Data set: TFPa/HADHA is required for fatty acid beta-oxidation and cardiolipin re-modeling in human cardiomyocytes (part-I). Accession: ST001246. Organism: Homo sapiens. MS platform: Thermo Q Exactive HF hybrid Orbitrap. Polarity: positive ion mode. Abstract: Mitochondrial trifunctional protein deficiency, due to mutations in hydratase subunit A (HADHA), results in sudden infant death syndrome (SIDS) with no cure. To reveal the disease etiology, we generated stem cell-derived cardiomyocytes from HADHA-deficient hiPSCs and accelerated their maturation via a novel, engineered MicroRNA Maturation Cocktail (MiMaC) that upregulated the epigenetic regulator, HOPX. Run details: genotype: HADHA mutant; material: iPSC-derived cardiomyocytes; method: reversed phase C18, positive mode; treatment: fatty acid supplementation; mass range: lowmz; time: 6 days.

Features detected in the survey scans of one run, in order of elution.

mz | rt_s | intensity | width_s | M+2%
350.254 | 185 | 2.6e5 | 25 | -
344.352 | 185 | 2.5e5 | 2 | -
167.034 | 185 | 2.1e5 | 16 | -
371.400 | 185 | 1.6e5 | 2 | -
409.274 | 185 | 1.6e5 | 2 | -
140.068 | 186 | 4.7e5 | 2 | -
236.168 | 186 | 9.0e5 | 5 | -
387.279 | 186 | 5.7e5 | 2 | -
560.400 | 186 | 4.4e5 | 2 | -
405.318 | 186 | 2.7e5 | 2 | -
224.201 | 186 | 2.0e5 | 48 | -
121.028 | 186 | 1.9e5 | 8 | -
485.360 | 186 | 1.6e5 | 2 | -
279.177 | 186 | 1.6e5 | 26 | -
156.113 | 187 | 9.7e5 | 70 | -
506.270 | 187 | 3.3e5 | 4 | -
557.267 | 187 | 2.4e5 | 4 | -
482.252 | 187 | 2.3e5 | 3 | -
196.180 | 187 | 1.9e5 | 8 | -
140.068 | 187 | 5.1e5 | 2 | -
483.263 | 187 | 4.7e5 | 4 | -
393.290 | 187 | 3.9e5 | 15 | -
195.123 | 187 | 2.1e5 | 18 | -
551.250 | 188 | 3.5e5 | 4 | -
265.253 | 188 | 3.1e5 | 3 | -
304.211 | 188 | 1.6e5 | 3 | -
486.415 | 188 | 8.2e5 | 3 | -
500.431 | 188 | 8.0e5 | 3 | -
541.250 | 188 | 3.9e5 | 4 | -
472.400 | 188 | 3.1e5 | 3 | -
881.565 | 188 | 2.4e5 | 2 | -
281.165 | 189 | 4.4e5 | 24 | -
198.177 | 189 | 2.6e5 | 16 | -
265.144 | 189 | 1.6e5 | 5 | -
258.098 | 189 | 2.1e5 | 50 | -
811.569 | 189 | 1.9e5 | 2 | -
332.292 | 190 | 6.6e5 | 2 | -
129.102 | 190 | 4.6e5 | 18 | -
355.368 | 190 | 3.2e5 | 2 | -
124.087 | 190 | 2.9e5 | 2 | -
380.279 | 191 | 9.7e5 | 12 | -
503.457 | 191 | 6.7e5 | 3 | -
338.233 | 191 | 2.2e5 | 10 | -
401.341 | 191 | 2.0e5 | 2 | -
449.399 | 192 | 1.1e6 | 2 | -
242.121 | 192 | 2.3e5 | 51 | -
512.467 | 192 | 2.2e5 | 2 | -
489.391 | 192 | 8.6e5 | 2 | -
142.948 | 192 | 2.0e5 | 10 | -
259.147 | 193 | 3.1e5 | 11 | -
325.220 | 193 | 1.3e6 | 11 | -
216.923 | 193 | 5.3e5 | 10 | -
362.342 | 193 | 3.2e5 | 2 | -
196.180 | 193 | 1.8e5 | 9 | -
434.305 | 193 | 1.6e5 | 2 | -
303.147 | 193 | 1.5e5 | 7 | -
534.371 | 194 | 5.0e5 | 2 | -
489.313 | 194 | 3.6e5 | 2 | -
269.226 | 194 | 3.5e5 | 6 | -
511.295 | 194 | 3.5e5 | 2 | -
576.418 | 194 | 3.3e5 | 2 | -
397.271 | 194 | 3.2e5 | 2 | -
298.310 | 194 | 2.4e5 | 3 | -
415.273 | 195 | 2.2e5 | 9 | -
187.058 | 195 | 2.6e5 | 11 | -
188.055 | 195 | 2.4e5 | 11 | -
420.290 | 195 | 5.1e5 | 2 | -
448.321 | 195 | 2.0e5 | 2 | -
214.109 | 195 | 1.8e5 | 7 | -
130.164 | 196 | 2.5e5 | 5 | -
323.197 | 196 | 2.4e5 | 10 | -
131.162 | 196 | 1.5e6 | 11 | -
437.346 | 196 | 1.2e6 | 11 | -
492.405 | 196 | 9.7e5 | 11 | -
429.240 | 196 | 4.8e5 | 8 | -
209.081 | 196 | 4.4e5 | 17 | -
317.115 | 196 | 4.2e5 | 9 | -
568.378 | 196 | 4.2e5 | 2 | -
352.248 | 196 | 4.1e5 | 12 | -
191.070 | 196 | 4.1e5 | 17 | -
435.322 | 196 | 4.1e5 | 10 | -
336.326 | 196 | 3.5e5 | 2 | -
164.930 | 196 | 3.1e5 | 10 | -
464.373 | 196 | 2.8e5 | 11 | -
691.419 | 196 | 2.7e5 | 7 | -
517.473 | 196 | 2.5e5 | 5 | -
225.209 | 196 | 1.8e5 | 3 | -
579.293 | 196 | 1.8e5 | 4 | -
454.293 | 196 | 1.8e5 | 2 | -
803.543 | 196 | 1.8e5 | 4 | -
256.227 | 196 | 1.8e5 | 1 | -
353.266 | 196 | 1.8e5 | 2 | -
178.095 | 196 | 1.7e5 | 6 | -
164.921 | 196 | 1.7e5 | 5 | -
447.383 | 197 | 2.2e5 | 2 | -
220.934 | 197 | 2.5e5 | 10 | -
326.223 | 197 | 1.8e5 | 10 | -
371.101 | 198 | 5.5e5 | 2 | -
656.227 | 198 | 5.1e5 | 2 | -
226.951 | 198 | 5.6e5 | 11 | -
